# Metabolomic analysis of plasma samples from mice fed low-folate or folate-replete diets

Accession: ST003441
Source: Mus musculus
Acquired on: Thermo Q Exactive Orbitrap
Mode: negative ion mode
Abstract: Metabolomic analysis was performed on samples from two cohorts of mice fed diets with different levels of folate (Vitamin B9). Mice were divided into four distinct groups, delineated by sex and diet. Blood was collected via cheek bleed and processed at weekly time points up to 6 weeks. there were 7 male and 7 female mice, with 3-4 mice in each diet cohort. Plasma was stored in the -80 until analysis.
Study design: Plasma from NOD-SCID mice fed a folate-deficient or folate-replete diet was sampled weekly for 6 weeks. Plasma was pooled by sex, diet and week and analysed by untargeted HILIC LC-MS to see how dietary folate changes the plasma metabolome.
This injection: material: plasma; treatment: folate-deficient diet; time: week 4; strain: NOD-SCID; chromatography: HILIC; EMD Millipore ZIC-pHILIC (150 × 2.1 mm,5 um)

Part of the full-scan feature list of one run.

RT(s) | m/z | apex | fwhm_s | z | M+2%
741 | 330.843 | 9.9e4 | 8 | - | -
741 | 254.895 | 8.6e4 | 7 | - | -
741 | 406.016 | 8.1e4 | 8 | - | -
741 | 434.813 | 7.6e4 | 7 | - | -
741 | 238.879 | 7.4e4 | 11 | - | -
741 | 427.998 | 7.2e4 | 11 | - | -
741 | 218.914 | 6.3e4 | 8 | - | -
741 | 185.893 | 4.1e4 | 5 | - | -
741 | 120.938 | 4.0e4 | 15 | - | -
741 | 478.791 | 3.9e4 | 9 | - | -
741 | 414.837 | 3.9e4 | 7 | - | -
741 | 352.824 | 3.4e4 | 7 | - | -
741 | 476.839 | 3.1e4 | 10 | - | -
741 | 534.785 | 3.1e4 | 7 | - | -
741 | 276.877 | 2.9e4 | 7 | - | -
741 | 434.826 | 2.9e4 | 8 | - | -
741 | 316.861 | 2.8e4 | 5 | - | -
741 | 196.886 | 2.7e4 | 7 | - | -
741 | 277.915 | 2.4e4 | 7 | - | -
741 | 200.934 | 2.1e4 | 8 | - | -
741 | 848.604 | 2.0e4 | 33 | - | -
741 | 310.044 | 2.0e4 | 12 | - | -
741 | 220.941 | 2.0e4 | 6 | - | -
741 | 410.862 | 1.9e4 | 6 | - | -
741 | 198.920 | 1.8e4 | 6 | - | -
742 | 218.945 | 2.1e5 | 12 | - | -
742 | 358.841 | 1.2e5 | 12 | - | -
742 | 352.834 | 1.1e5 | 9 | - | -
742 | 152.918 | 8.8e4 | 15 | - | -
742 | 314.878 | 6.8e4 | 9 | - | -
742 | 450.791 | 6.1e4 | 7 | - | -
742 | 136.863 | 6.0e4 | 29 | - | -
742 | 79.957 | 5.7e4 | 9 | - | -
742 | 320.884 | 5.7e4 | 9 | - | -
742 | 592.733 | 4.0e4 | 7 | - | -
742 | 358.869 | 3.9e4 | 8 | - | -
742 | 92.022 | 2.9e4 | 55 | - | -
742 | 234.158 | 2.5e4 | 12 | - | -
742 | 667.898 | 2.4e4 | 6 | - | -
742 | 251.166 | 2.2e4 | 49 | - | -
